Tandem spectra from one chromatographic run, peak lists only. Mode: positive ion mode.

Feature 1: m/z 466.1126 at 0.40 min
337.0685 69
319.0610 85
273.0524 54
253.0750 130
252.0719 1000
234.0629 105
234.0441 86
216.0321 203
206.0670 67
198.0208 118
192.0508 101
188.0545 67
180.9950 96
170.0274 71
162.0754 117
162.0216 219
155.0158 203
136.0619 96

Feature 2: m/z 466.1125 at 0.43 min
337.0714 79
319.0524 79
253.0736 144
252.0714 1000
241.1318 128
234.0599 174
216.0325 304
206.0665 127
198.0223 162
192.0535 66
180.9946 218
180.0312 99
162.0776 217
162.0213 211
155.0142 245
137.0451 63
136.0605 67
116.0169 73

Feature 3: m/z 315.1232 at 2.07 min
195.0862 47
150.0615 105
149.0585 1000
105.0347 555

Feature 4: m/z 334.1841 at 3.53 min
150.0633 104
149.0592 1000
123.0811 77
105.0343 130

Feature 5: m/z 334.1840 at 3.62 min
181.0821 40
150.0627 151
149.0592 1000
121.1040 40
111.0806 48
105.0339 192

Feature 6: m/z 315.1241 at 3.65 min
150.0621 138
149.0587 1000
106.0375 53
105.0349 344

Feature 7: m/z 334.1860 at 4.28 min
195.0882 60
150.0631 156
149.0590 1000
106.0370 55
105.0338 264

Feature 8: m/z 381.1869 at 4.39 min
267.1241 55
223.0933 95
209.0762 73
196.0911 130
195.0870 1000
193.0826 82
138.0674 112
123.0817 100
121.0647 93

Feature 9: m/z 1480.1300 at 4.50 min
703.3366 345
591.2506 191
590.2494 660
478.1717 210
477.1656 1000
460.1620 118
459.1558 608
362.1392 210
344.1284 120
306.1249 165
288.1209 190
261.0880 323
243.0785 375
235.0906 194
217.0808 221
201.0880 295
129.1029 125
104.0533 362

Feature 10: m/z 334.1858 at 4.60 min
150.0632 114
149.0587 1000
123.0810 60
105.0336 197

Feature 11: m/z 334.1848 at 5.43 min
277.1456 54
195.0837 41
169.0850 56
151.0749 46
150.0614 83
149.0597 1000
105.0344 160
101.0597 50
95.0883 44
85.0683 47

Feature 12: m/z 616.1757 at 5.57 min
616.1776 1000
614.1846 68
559.1684 30
558.1673 137
557.1633 317
556.1762 14
555.1716 27
540.0131 13
498.1521 14
196.0894 15
195.0877 64
181.0808 18
123.0422 20

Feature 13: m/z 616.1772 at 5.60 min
616.1774 1000
614.1829 67
559.1732 30
558.1675 153
557.1648 367
555.1670 25
498.1490 16
195.0877 41

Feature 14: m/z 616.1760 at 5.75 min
616.1777 1000
614.1694 243
573.1534 99
572.1489 226
558.1664 147
557.1647 343
540.0101 37
255.1216 48
253.1029 48
239.0895 33
235.1244 34
209.0798 43
197.0787 46
195.0871 253
181.0834 62
137.0548 43
123.0791 32
123.0410 99

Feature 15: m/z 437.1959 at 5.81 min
437.1948 1000
391.2117 59
351.1801 55
249.1019 78
239.0895 58
209.0796 56
196.0837 78
195.0876 409
193.0832 108
181.0851 83
179.1044 74
165.0901 65
147.1185 70
135.0797 52
131.0712 56
123.1174 51
123.0795 88
123.0410 86

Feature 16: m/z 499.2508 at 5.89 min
295.1511 81
255.1182 145
253.1035 87
239.1236 76
235.1297 119
223.0925 70
211.0901 62
209.0771 76
197.0762 82
196.0893 149
195.0873 1000
183.0649 73
181.0831 115
179.1023 67
165.0508 125
137.0578 81
123.0412 187
121.0628 100

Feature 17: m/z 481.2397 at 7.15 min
295.1559 72
277.1324 69
251.1221 73
237.1106 72
235.0945 94
209.0788 118
207.1003 65
196.0884 85
195.0877 1000
181.0850 69
179.1072 65
175.0336 72
137.0568 162
125.0213 65
123.0811 88
123.0390 186
121.0633 123
113.0615 76

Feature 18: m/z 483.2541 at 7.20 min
311.1680 58
295.1595 69
283.1152 60
251.1191 77
239.0866 76
237.1060 104
235.1335 57
223.0965 60
209.0773 89
196.0880 94
195.0878 1000
193.0835 103
181.0826 115
179.1065 80
165.0889 60
137.0578 124
123.0807 68
123.0419 243

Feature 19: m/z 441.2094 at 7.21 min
439.2310 76
329.1622 75
251.1238 144
237.1064 99
209.0788 116
196.0932 137
195.0871 1000
181.0839 165
179.0702 85
165.0891 91
139.0712 102
138.0650 134
137.0582 111
123.0798 91
123.0418 288
121.0620 87
111.0785 76
97.0655 92

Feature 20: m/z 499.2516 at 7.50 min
267.1187 80
255.1243 75
253.1394 71
237.1104 112
235.1316 75
223.0925 84
209.0773 116
197.0766 120
196.0926 150
195.0875 1000
181.0824 106
179.1046 79
165.0533 86
138.0630 102
137.0566 141
123.0796 77
123.0416 191
121.0622 85

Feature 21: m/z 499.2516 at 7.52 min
295.1512 96
255.1200 89
237.1091 108
235.1293 102
223.0947 105
197.0756 97
196.0912 153
195.0871 1000
181.0823 200
179.1032 95
165.0527 108
163.0733 79
138.0663 80
137.0581 90
123.0789 119
123.0421 152
113.0609 67
111.0829 72

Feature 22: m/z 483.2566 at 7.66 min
295.1152 90
293.1734 90
267.1197 101
265.1053 86
253.1400 101
253.1036 110
237.1077 108
223.0966 127
209.0780 122
205.1224 89
196.0892 153
195.0871 1000
193.0835 132
181.0851 147
138.0630 87
137.0558 125
123.0799 145
123.0422 273

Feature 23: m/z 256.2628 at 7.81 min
256.2649 1000
213.0380 73
181.0837 46
159.1151 38
139.0777 34
137.0946 98
123.0811 68
121.0664 37
116.9820 41
116.1063 55
109.1004 66
102.0917 105
99.0458 35
95.0872 51
88.0767 103
83.0862 44
74.0600 38

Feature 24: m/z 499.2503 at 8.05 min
369.1857 112
295.1541 135
295.1157 88
255.1230 128
253.1448 86
253.0966 95
237.1095 201
225.0714 84
223.0980 101
211.0927 108
209.0795 144
196.0892 322
195.0880 1000
193.0824 137
183.0654 106
181.0856 312
137.0572 135
123.0419 373

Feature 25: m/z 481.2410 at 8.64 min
481.2472 161
295.1535 146
293.1364 137
277.1382 131
255.1213 137
237.1099 165
235.1270 116
235.0953 152
209.0781 129
196.0888 115
195.0880 1000
193.0832 132
177.0898 115
163.0731 163
123.0799 156
123.0416 301
121.0612 164
109.0662 117

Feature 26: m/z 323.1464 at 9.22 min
323.1448 1000
321.1612 185
321.1315 322
284.2938 314
261.1109 319
256.2636 219
251.1241 239
235.1353 174
209.0855 168
207.1354 198
193.0826 438
191.0659 306
183.0604 238
137.0957 219
109.1011 168
97.1026 171
97.0636 227
60.0465 222

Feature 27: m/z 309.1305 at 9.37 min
309.1281 1000
307.1530 701
307.1132 490
249.1090 399
221.1139 459
193.1228 305
193.0848 396
181.0845 547
179.0685 330
139.1131 274
137.0577 535
123.0801 887
123.0409 544
121.0636 739
107.0837 462
102.0902 318
95.0854 384
81.0710 286

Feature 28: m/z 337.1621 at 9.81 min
337.1584 628
335.2193 497
335.1819 1000
335.1490 436
279.1176 230
278.1412 276
277.1390 374
249.1456 257
221.1148 412
209.0763 706
193.0843 335
181.0805 358
179.1013 211
177.0868 446
137.0574 262
123.0792 332
123.0409 281
121.0626 225

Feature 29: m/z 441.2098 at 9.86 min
267.1191 228
255.1201 314
251.1263 237
237.1450 260
237.1094 453
223.0950 307
209.0788 346
197.0771 275
195.0889 851
193.0820 350
183.0638 181
181.0834 325
179.1049 204
177.0874 265
139.0736 221
137.0586 363
123.0413 1000
121.0628 343

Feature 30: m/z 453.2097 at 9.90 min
453.2090 112
451.2615 141
325.1622 176
307.1464 121
267.1178 292
265.1051 137
251.1254 114
237.1072 245
223.0923 266
209.0772 443
197.0793 135
195.0882 1000
193.0835 218
181.0845 194
163.0733 119
137.0572 174
123.0418 369
121.0632 140

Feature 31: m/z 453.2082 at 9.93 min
453.2112 192
325.1597 152
323.1484 140
281.1333 145
267.1216 203
251.1272 201
251.0865 197
237.1070 207
209.0786 392
195.0872 1000
193.0825 216
181.0827 285
179.1033 151
163.0725 197
137.0564 225
123.0798 148
123.0417 456
121.0628 134

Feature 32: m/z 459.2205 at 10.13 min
459.2271 233
329.1595 229
269.1373 562
255.1185 557
251.1241 175
237.1108 196
197.0786 433
195.0910 277
193.0812 273
183.0625 393
181.0829 406
179.1028 155
179.0688 197
177.0870 210
165.0515 179
137.0576 541
123.0420 1000
121.0623 272

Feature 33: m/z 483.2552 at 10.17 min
481.2706 153
309.1307 146
295.1513 236
267.1199 150
255.1205 155
237.1099 309
235.1307 288
223.0935 318
221.1151 163
209.0775 258
195.0882 1000
193.0824 140
181.0816 329
179.0660 158
163.0737 167
137.0578 186
123.0409 471
121.0628 277

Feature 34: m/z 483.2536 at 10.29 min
483.2529 200
481.2395 243
295.1501 254
253.1410 217
253.1069 199
237.1100 453
235.1297 193
223.0932 359
221.1152 259
209.0775 446
197.0788 191
195.0901 1000
193.0833 362
181.0830 498
179.1025 247
179.0681 282
137.0571 317
123.0420 638

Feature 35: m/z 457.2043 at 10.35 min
455.2238 212
329.1569 454
325.1612 250
269.1339 335
267.1201 281
255.1198 477
251.1271 223
209.0791 418
197.0770 373
195.0888 793
183.0626 401
181.0820 564
179.0688 231
165.0522 325
139.0744 205
137.0567 685
123.0412 1000
121.0626 290

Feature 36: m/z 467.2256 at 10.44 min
465.2157 159
279.1207 156
277.1385 173
267.1189 179
237.1094 219
235.1304 200
223.0913 194
221.1134 172
209.0787 317
195.0888 1000
193.0842 121
181.0823 228
179.0685 230
163.0711 153
137.0553 200
123.0797 146
123.0422 557
109.1022 157

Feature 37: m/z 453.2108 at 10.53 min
451.2175 168
323.1443 131
267.1192 293
265.1070 153
251.1259 165
237.1082 231
235.1292 179
223.0937 382
209.0799 340
207.0987 149
196.0890 201
195.0887 1000
193.0831 313
181.0827 345
179.0658 159
137.0569 198
123.0418 414
121.0622 294

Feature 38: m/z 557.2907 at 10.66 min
557.2936 221
555.2826 140
353.1932 143
313.1588 160
311.1454 186
267.1223 160
255.1198 230
251.1255 189
237.1080 251
223.0936 163
209.0799 218
197.0787 263
195.0891 1000
193.0819 205
181.0842 416
137.0573 368
123.0413 477
121.0622 182

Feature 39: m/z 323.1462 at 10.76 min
323.1455 1000
321.2044 113
321.1663 160
321.1299 169
277.1428 74
265.1046 77
263.1647 86
252.1328 72
251.1251 188
235.1327 96
233.1472 75
209.0804 124
193.0818 273
191.0693 141
183.0631 101
181.0809 69
177.0867 81
123.0433 104

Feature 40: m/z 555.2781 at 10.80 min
555.2751 261
313.1657 220
309.1300 227
295.1508 384
255.1209 255
251.1250 334
237.1096 340
221.1137 267
209.0789 362
197.0777 372
195.0903 1000
193.0826 361
183.0613 301
181.0846 724
179.0673 241
137.0573 518
123.0417 697
121.0630 235

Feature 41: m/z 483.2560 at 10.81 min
483.2570 257
481.2723 235
481.2407 228
351.1786 259
295.1508 346
293.1355 197
255.1207 331
237.1092 508
223.0953 291
209.0782 383
195.0895 620
183.0605 230
181.0826 758
179.1034 203
179.0679 273
137.0573 380
123.0413 1000
121.0630 257

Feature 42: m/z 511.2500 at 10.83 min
511.2568 264
509.2702 260
325.1624 274
295.1517 259
267.1207 474
253.1047 281
237.1096 256
223.0928 307
209.0780 590
197.0773 295
195.0895 1000
193.0839 444
191.0687 244
181.0834 526
163.0732 246
137.0580 375
123.0411 948
121.0639 268

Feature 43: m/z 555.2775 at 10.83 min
555.2764 305
553.2957 243
311.1434 271
295.1512 267
255.1201 250
253.1412 254
251.1237 299
237.1086 512
235.1303 250
223.0926 460
221.1140 239
209.0777 359
197.0793 331
195.0898 844
181.0826 697
179.0684 271
137.0563 506
123.0409 1000

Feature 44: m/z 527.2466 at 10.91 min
311.1461 254
267.1202 408
251.1254 260
237.1072 333
235.1320 264
223.0943 268
221.1149 290
211.0956 262
209.0784 644
197.0784 474
195.0934 487
193.0845 238
183.0626 262
181.0842 485
179.0684 271
137.0578 614
123.0423 1000
121.0623 246

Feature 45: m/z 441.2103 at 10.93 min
439.2318 322
311.1461 287
309.1302 228
295.1533 243
267.1205 233
255.1206 405
251.1255 350
237.1089 253
209.0793 426
197.0783 351
195.0928 233
193.0837 344
183.0614 383
181.0837 621
179.1046 231
137.0574 422
123.0416 1000
121.0631 360

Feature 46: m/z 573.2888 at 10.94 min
571.5035 443
329.1559 430
313.1611 441
311.1466 332
283.1132 291
269.1349 319
255.1197 521
253.1035 421
237.1104 598
209.0789 686
197.0793 456
195.0923 849
193.0823 355
183.0623 361
181.0829 955
137.0579 609
123.0408 1000
121.0618 309

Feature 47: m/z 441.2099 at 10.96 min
439.2292 388
311.1470 278
267.1197 344
255.1214 559
253.1028 232
251.1250 559
237.1459 275
237.1083 563
223.0936 437
209.0788 317
195.0941 449
183.0624 288
181.0827 497
177.0875 234
137.0570 476
123.0418 1000
121.0631 248
74.0986 227

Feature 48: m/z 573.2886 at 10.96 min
573.2896 203
571.5024 334
329.1591 293
313.1645 237
311.1452 245
269.1372 202
255.1208 392
253.1053 219
237.1104 424
211.0964 212
209.0790 278
197.0763 441
195.0926 439
193.0839 216
183.0619 234
181.0840 468
137.0573 423
123.0418 1000

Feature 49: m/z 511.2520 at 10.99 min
511.2530 296
311.1472 243
309.1326 205
267.1221 519
265.1046 210
237.1108 432
223.0976 327
209.0779 578
197.0769 227
195.0929 697
193.0835 269
191.0665 224
181.0815 430
177.0880 256
163.0724 223
137.0563 374
123.0415 1000
121.0622 308

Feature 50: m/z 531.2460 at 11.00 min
529.4623 312
529.4227 335
339.1828 240
325.1615 380
267.1219 339
255.1186 674
253.1038 232
237.1093 265
211.0941 283
209.0771 593
197.0764 621
195.0973 449
193.0834 234
181.0824 562
179.0679 259
137.0574 596
123.0416 1000
121.0638 248

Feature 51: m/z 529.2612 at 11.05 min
529.2612 198
325.1616 200
283.1156 343
267.1208 404
255.1201 299
251.1246 245
239.1221 210
237.1102 227
223.0946 356
211.0936 259
209.0782 502
197.0794 256
195.0883 319
193.0804 229
181.0819 420
179.0667 269
137.0573 515
123.0411 1000

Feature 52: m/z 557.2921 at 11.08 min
557.2951 311
311.1469 177
295.1535 173
267.1198 191
255.1202 480
253.1392 212
253.1066 255
251.1248 200
237.1107 344
223.0944 361
221.1139 193
209.0775 295
197.0787 481
195.0944 573
181.0834 475
137.0563 383
123.0420 1000
121.0620 238

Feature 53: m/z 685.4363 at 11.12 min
685.4364 1000
683.5928 21
385.1845 36
381.1884 25
341.1566 25
329.1569 37
295.1506 24
267.1216 21
255.1206 34
253.1029 30
237.1090 39
223.0940 25
209.0777 38
197.0782 43
195.0923 29
181.0826 50
137.0561 57
123.0415 72

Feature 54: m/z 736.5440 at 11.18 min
415.1955 44
403.1923 55
351.1784 46
295.1501 53
267.1215 48
255.1206 83
223.0955 70
211.0945 57
209.0782 94
197.0777 101
195.0954 150
193.0830 48
181.0840 110
179.0674 57
137.0573 52
123.0416 198
75.1011 82
74.0980 1000

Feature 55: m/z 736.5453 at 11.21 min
381.1861 79
341.1560 89
329.1556 140
279.1223 67
267.1205 80
265.1033 73
255.1196 142
237.1115 82
223.0934 67
211.0953 76
197.0778 154
195.0904 116
181.0815 105
179.0665 84
177.0869 74
137.0562 188
123.0413 177
74.0980 1000

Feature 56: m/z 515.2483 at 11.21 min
325.1610 212
267.1184 274
255.1196 428
253.1053 242
251.1253 226
237.1113 343
223.0938 203
209.0782 396
197.0766 389
195.0975 367
193.0846 271
183.0631 250
181.0823 715
179.0682 375
138.0638 206
137.0586 539
123.0413 1000
121.0617 218

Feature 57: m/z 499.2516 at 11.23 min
499.2500 189
497.2445 200
369.1874 238
309.1657 203
255.1198 323
253.1413 179
253.1047 215
237.1098 302
235.1295 223
223.0944 216
209.0790 312
197.0775 347
195.0954 266
181.0832 662
165.0515 173
137.0568 340
123.0412 1000
121.0620 199

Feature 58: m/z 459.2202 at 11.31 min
457.2317 127
329.1548 234
269.1367 361
255.1195 514
253.1404 178
253.1042 169
223.0959 150
209.0793 127
197.0792 222
195.0988 175
183.0613 422
181.0828 389
179.0672 129
165.0500 209
137.0578 491
123.0418 1000
121.0627 281
74.0971 128

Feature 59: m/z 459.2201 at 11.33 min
329.1544 309
269.1346 478
255.1189 440
237.1090 175
223.0942 186
210.0804 171
197.0778 375
195.0993 303
193.0833 244
183.0633 799
181.0837 485
179.0689 217
165.0522 187
138.0633 238
137.0569 664
123.0417 1000
121.0626 373
74.0980 214

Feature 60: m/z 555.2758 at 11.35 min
295.1517 349
293.1355 208
267.1184 194
255.1193 360
251.1269 220
237.1091 402
223.0943 377
209.0803 279
197.0762 267
195.0939 442
193.0826 390
183.0627 186
181.0821 648
179.0664 179
139.0731 174
137.0568 427
123.0406 1000
121.0624 198

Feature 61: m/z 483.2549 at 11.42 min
483.2525 315
481.2446 257
351.1788 221
323.1459 190
295.1516 335
293.1714 218
293.1336 191
277.1402 223
237.1086 469
223.0931 255
209.0767 289
197.0782 329
195.0967 309
193.0830 289
181.0847 622
165.0516 260
137.0568 440
123.0417 1000

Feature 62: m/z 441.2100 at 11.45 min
439.2318 426
311.1454 255
267.1208 393
255.1198 487
253.1422 248
251.1244 424
237.1472 242
237.1102 426
209.0786 508
197.0785 291
195.0990 304
193.0833 271
183.0607 366
181.0832 439
179.0670 272
137.0569 658
123.0414 1000
121.0618 403

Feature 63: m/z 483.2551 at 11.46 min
483.2610 284
481.2438 230
351.1768 230
295.1506 231
293.1347 270
267.1212 283
237.1095 348
235.1288 241
223.0932 479
221.1134 315
209.0778 451
195.0974 445
193.0823 236
181.0832 614
165.0515 299
137.0578 340
123.0416 1000
121.0623 313

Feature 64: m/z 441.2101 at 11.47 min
439.2309 364
255.1195 508
253.1399 241
251.1241 365
239.0892 260
237.1456 318
237.1090 422
223.0933 271
209.0786 380
197.0777 290
193.0825 299
183.0619 428
181.0823 522
179.1040 215
177.0878 260
137.0574 461
123.0417 1000
121.0633 243

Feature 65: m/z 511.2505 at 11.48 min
511.2554 281
509.2699 224
325.1650 199
267.1200 525
255.1186 256
251.1216 270
251.0845 209
237.1089 383
223.0918 380
221.1165 365
209.0795 520
197.0799 262
195.0906 343
193.0820 378
181.0835 377
165.0524 199
137.0573 385
123.0417 1000

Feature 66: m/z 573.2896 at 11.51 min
573.2926 273
329.1557 513
313.1600 296
311.1461 282
267.1215 294
255.1218 784
253.1415 323
253.1060 270
237.1094 395
223.0939 279
211.0936 446
209.0769 278
197.0782 708
195.0973 645
181.0840 901
137.0568 734
123.0409 1000
121.0636 354

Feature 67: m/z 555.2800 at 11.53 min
313.1638 275
311.1485 266
309.1324 280
295.1520 388
267.1205 294
255.1203 370
251.1281 350
237.1095 515
235.1316 269
223.0941 352
209.0787 363
197.0781 358
195.0959 737
193.0841 417
181.0843 716
179.0684 300
137.0573 555
123.0419 1000

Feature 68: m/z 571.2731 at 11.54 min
569.2963 321
329.1587 574
325.1622 333
311.1455 451
267.1201 378
255.1209 489
253.1050 296
251.1268 335
237.1107 302
223.0958 343
211.0939 402
209.0786 584
197.0790 540
195.0963 439
193.0840 328
181.0834 757
137.0576 742
123.0412 1000

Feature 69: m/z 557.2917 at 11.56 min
557.2942 243
555.2803 248
313.1642 291
295.1512 267
281.1360 235
255.1224 235
253.1398 220
251.1260 215
237.1109 508
235.1280 317
223.0936 340
209.0768 318
197.0795 248
195.0982 468
181.0826 596
179.0668 232
137.0573 427
123.0417 1000

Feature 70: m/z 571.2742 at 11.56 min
329.1584 277
325.1583 226
313.1611 319
311.1479 245
283.1163 296
267.1205 265
255.1209 407
253.1035 325
237.1085 405
211.0928 243
209.0779 440
197.0795 296
195.0974 422
193.0844 220
181.0828 667
137.0569 565
123.0416 1000
121.0628 260

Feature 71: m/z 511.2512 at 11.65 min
511.2464 200
325.1630 191
279.1206 207
267.1203 445
265.1069 189
251.1221 182
237.1103 311
235.1322 183
223.0972 223
209.0791 489
197.0792 272
195.0963 405
193.0847 401
183.0621 208
181.0842 449
137.0568 547
123.0419 1000
121.0620 204

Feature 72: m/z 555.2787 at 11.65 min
311.1513 491
295.1513 308
255.1186 427
253.1048 339
251.1256 352
239.1239 332
237.1111 628
223.0928 493
209.0789 509
197.0777 468
195.0974 931
193.0821 480
181.0833 699
179.1034 333
179.0682 387
137.0580 562
123.0412 1000
121.0628 379

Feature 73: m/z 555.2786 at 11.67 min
311.1476 296
309.1715 228
309.1294 203
295.1500 188
267.1190 206
255.1196 265
253.1055 214
237.1103 362
235.1304 196
223.0930 321
209.0784 376
197.0779 226
195.0975 386
193.0842 247
181.0828 463
137.0573 636
123.0414 1000
121.0623 229

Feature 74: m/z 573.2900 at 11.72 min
573.2907 282
329.1590 306
313.1607 275
311.1462 278
295.1482 329
255.1192 451
253.1037 306
251.1247 263
237.1104 519
211.0941 295
209.0774 370
197.0774 500
195.0979 536
183.0622 344
181.0829 768
165.0526 231
137.0582 702
123.0420 1000

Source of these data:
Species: Rattus sp.
Mass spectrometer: maXis
Preparation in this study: C18 reversed-phase UHPLC with Bruker maXis Impact, positive polarity LC-MS/MS.
Material: pelvic floor muscle
Extract: dilution 1X
Dataset: Rat Pelvic Floor Muscles Test Dataset Upload 2
Keywords: rat, pelvic floor muscles, pregnancy
Repository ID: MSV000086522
